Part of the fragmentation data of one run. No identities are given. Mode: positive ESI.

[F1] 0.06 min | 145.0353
data <- data.frame(mz = c(84.960, 97.008, 104.009, 121.966, 122.019),
  I = c(106, 57, 52, 172, 1000))

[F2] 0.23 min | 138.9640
data <- data.frame(mz = c(74.097, 114.089),
  I = c(1000, 86))

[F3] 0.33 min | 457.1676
data <- data.frame(mz = c(58.066, 184.090, 185.098, 199.114, 251.042, 310.115, 326.110, 339.021, 354.105, 398.095),
  I = c(62, 1000, 175, 58, 46, 422, 223, 44, 52, 50))

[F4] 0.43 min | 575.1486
data <- data.frame(mz = c(136.062, 159.028, 175.023, 291.069, 307.067),
  I = c(121, 1000, 661, 408, 581))

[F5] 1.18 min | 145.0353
data <- data.frame(mz = c(84.960, 97.008, 121.966, 122.019),
  I = c(146, 54, 145, 1000))

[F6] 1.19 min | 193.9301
data <- data.frame(mz = c(58.066, 135.044, 170.914, 188.925, 193.929),
  I = c(264, 1000, 86, 137, 113))

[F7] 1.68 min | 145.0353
data <- data.frame(mz = c(72.081, 84.960, 97.007, 104.009, 121.966, 122.019),
  I = c(45, 142, 52, 48, 124, 1000))

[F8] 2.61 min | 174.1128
data <- data.frame(mz = c(69.996, 70.066, 119.021, 132.081, 146.061, 155.984, 174.114),
  I = c(409, 894, 486, 712, 518, 466, 1000))

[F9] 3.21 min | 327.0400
data <- data.frame(mz = c(61.045, 84.960, 94.088, 102.970, 258.055, 276.912, 299.045, 317.055, 327.040),
  I = c(57, 1000, 65, 86, 96, 90, 88, 422, 371))

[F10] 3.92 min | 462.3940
data <- data.frame(mz = c(63.058, 101.070, 126.022, 153.065, 192.220, 192.241, 195.218, 404.352, 458.834, 462.394),
  I = c(40, 45, 215, 53, 50, 53, 55, 394, 55, 1000))

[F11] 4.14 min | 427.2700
data <- data.frame(mz = c(87.916, 114.934, 155.018, 158.055, 165.091, 245.258, 427.267),
  I = c(35, 38, 38, 44, 95, 40, 1000))

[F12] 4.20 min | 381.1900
data <- data.frame(mz = c(126.022, 168.033, 169.105, 170.108, 183.120, 211.115, 336.131),
  I = c(585, 58, 1000, 51, 54, 148, 228))

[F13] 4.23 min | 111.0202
data <- data.frame(mz = c(56.965, 70.942, 70.958, 77.999, 78.999, 87.004, 88.004, 88.952, 89.002, 97.010),
  I = c(53, 652, 126, 130, 49, 450, 1000, 257, 155, 311))

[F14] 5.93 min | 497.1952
data <- data.frame(mz = c(104.107, 136.932, 154.942, 172.953, 184.074, 210.968, 228.941, 343.194, 479.188, 480.191),
  I = c(228, 100, 306, 102, 386, 240, 439, 1000, 918, 96))

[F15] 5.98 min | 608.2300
data <- data.frame(mz = c(86.096, 136.931, 154.942, 184.074, 210.967, 367.195, 503.187, 504.191, 527.993, 563.372),
  I = c(102, 92, 92, 66, 85, 345, 1000, 218, 62, 64))

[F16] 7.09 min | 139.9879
data <- data.frame(mz = c(57.935, 98.961, 116.972, 139.988),
  I = c(179, 101, 1000, 52))

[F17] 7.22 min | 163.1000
data <- data.frame(mz = c(71.930, 71.941, 72.937, 90.948, 112.967, 113.964, 121.957, 131.974, 140.973, 163.098),
  I = c(43, 85, 281, 100, 166, 1000, 96, 297, 111, 280))

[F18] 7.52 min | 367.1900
data <- data.frame(mz = c(116.972, 158.995, 173.011, 174.990, 177.006, 181.052, 189.005, 285.135, 303.146, 321.157),
  I = c(300, 344, 515, 524, 303, 202, 513, 229, 1000, 488))

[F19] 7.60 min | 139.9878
data <- data.frame(mz = c(57.935, 98.961, 116.972, 139.988),
  I = c(177, 105, 1000, 46))

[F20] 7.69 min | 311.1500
data <- data.frame(mz = c(131.000, 143.000, 170.995, 174.990, 181.052, 185.011, 189.006, 195.068, 199.026, 203.021),
  I = c(322, 216, 261, 522, 161, 467, 1000, 127, 245, 404))

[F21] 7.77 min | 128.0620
data <- data.frame(mz = c(55.935, 57.935, 59.931, 85.007, 86.941, 94.012, 104.952, 118.968, 120.965, 128.062),
  I = c(221, 117, 1000, 863, 351, 87, 295, 983, 160, 417))

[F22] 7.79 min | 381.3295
data <- data.frame(mz = c(59.962, 129.048, 131.027, 145.043, 279.217, 363.319, 365.299, 381.330),
  I = c(16, 125, 30, 195, 16, 34, 31, 1000))

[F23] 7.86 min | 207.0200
data <- data.frame(mz = c(115.964, 116.973, 133.975, 165.991, 184.002),
  I = c(1000, 42, 230, 73, 104))

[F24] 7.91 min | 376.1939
data <- data.frame(mz = c(91.912, 331.135, 333.150, 334.169, 335.167, 336.170),
  I = c(68, 40, 199, 96, 1000, 87))

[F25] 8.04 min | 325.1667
data <- data.frame(mz = c(116.972, 174.990, 189.005, 203.021, 220.869, 233.901, 238.880, 243.884, 261.895, 278.853),
  I = c(224, 132, 366, 79, 70, 457, 116, 402, 1000, 131))

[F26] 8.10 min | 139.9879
data <- data.frame(mz = c(57.935, 98.961, 116.972, 139.988),
  I = c(176, 113, 1000, 48))

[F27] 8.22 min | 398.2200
data <- data.frame(mz = c(118.967, 160.991, 175.006, 176.986, 179.001, 191.001, 315.162, 333.173, 334.176, 351.186),
  I = c(532, 556, 788, 986, 465, 929, 635, 1000, 826, 412))

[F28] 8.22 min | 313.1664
data <- data.frame(mz = c(116.984, 131.000, 143.000, 145.015, 158.995, 170.996, 173.011, 174.990, 177.006, 189.006),
  I = c(490, 486, 370, 137, 275, 251, 398, 980, 445, 1000))

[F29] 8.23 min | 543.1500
data <- data.frame(mz = c(54.009, 73.911, 158.996, 173.011, 181.053, 189.005, 400.317, 444.186, 461.099, 479.110),
  I = c(43, 49, 63, 117, 76, 105, 63, 61, 239, 1000))

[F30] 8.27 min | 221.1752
data <- data.frame(mz = c(59.013, 81.019, 113.964, 131.975, 138.959, 149.054, 156.969, 179.092, 184.072),
  I = c(45, 121, 109, 65, 499, 62, 1000, 59, 65))

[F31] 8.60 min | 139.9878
data <- data.frame(mz = c(57.935, 74.097, 98.961, 116.972, 139.988),
  I = c(176, 57, 98, 1000, 51))

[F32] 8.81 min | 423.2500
data <- data.frame(mz = c(116.972, 158.995, 173.010, 174.990, 177.006, 187.026, 189.005, 203.021, 341.199, 359.209),
  I = c(402, 483, 776, 870, 429, 346, 897, 382, 783, 1000))

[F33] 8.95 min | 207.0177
data <- data.frame(mz = c(115.964, 133.975, 156.991, 165.991, 184.002),
  I = c(1000, 216, 46, 75, 102))

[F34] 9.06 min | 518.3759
data <- data.frame(mz = c(68.027, 237.944, 249.067, 305.130, 318.679, 361.193, 411.477, 417.256, 418.258, 473.316),
  I = c(55, 69, 101, 366, 63, 1000, 75, 599, 72, 416))

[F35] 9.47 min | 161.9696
data <- data.frame(mz = c(70.072, 121.076),
  I = c(805, 1000))

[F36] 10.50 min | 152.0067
data <- data.frame(mz = c(68.050, 81.069, 88.004, 89.002, 91.009, 97.010, 100.014, 111.020, 115.964, 133.974),
  I = c(52, 48, 1000, 91, 48, 230, 198, 96, 88, 55))

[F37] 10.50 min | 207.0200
data <- data.frame(mz = c(115.964, 116.972, 133.975, 156.991, 165.991, 184.002),
  I = c(1000, 46, 199, 43, 55, 100))

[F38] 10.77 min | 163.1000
data <- data.frame(mz = c(75.957, 105.034, 122.071, 163.098),
  I = c(36, 45, 74, 1000))

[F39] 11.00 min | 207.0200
data <- data.frame(mz = c(115.964, 116.972, 133.975, 165.991, 184.002),
  I = c(1000, 47, 203, 72, 105))

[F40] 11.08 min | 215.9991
data <- data.frame(mz = c(87.977, 173.989),
  I = c(1000, 541))

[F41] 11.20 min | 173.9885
data <- data.frame(mz = c(84.947, 118.967, 132.081),
  I = c(216, 565, 1000))

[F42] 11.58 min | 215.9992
data <- data.frame(mz = c(87.977, 106.090, 119.975, 173.988),
  I = c(1000, 52, 44, 486))

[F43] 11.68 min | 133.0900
data <- data.frame(mz = c(64.928, 79.997, 89.002, 89.060, 90.001, 98.007, 117.959, 118.968, 123.964),
  I = c(230, 44, 1000, 441, 174, 302, 162, 109, 263))

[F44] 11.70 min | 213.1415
data <- data.frame(mz = c(55.062, 129.048, 131.026, 145.043, 147.022, 195.132, 213.141),
  I = c(33, 183, 49, 283, 41, 147, 1000))

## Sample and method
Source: Mus musculus
Instrument: Q Exactive
Preparation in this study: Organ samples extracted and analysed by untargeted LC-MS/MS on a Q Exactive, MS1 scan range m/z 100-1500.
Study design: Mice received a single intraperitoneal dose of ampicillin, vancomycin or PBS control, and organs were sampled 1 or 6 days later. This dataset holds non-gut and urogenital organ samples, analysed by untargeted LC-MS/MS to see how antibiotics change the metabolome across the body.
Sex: female
Material: liver
Title: ABX 3D Mouse Plates 22-28
Repository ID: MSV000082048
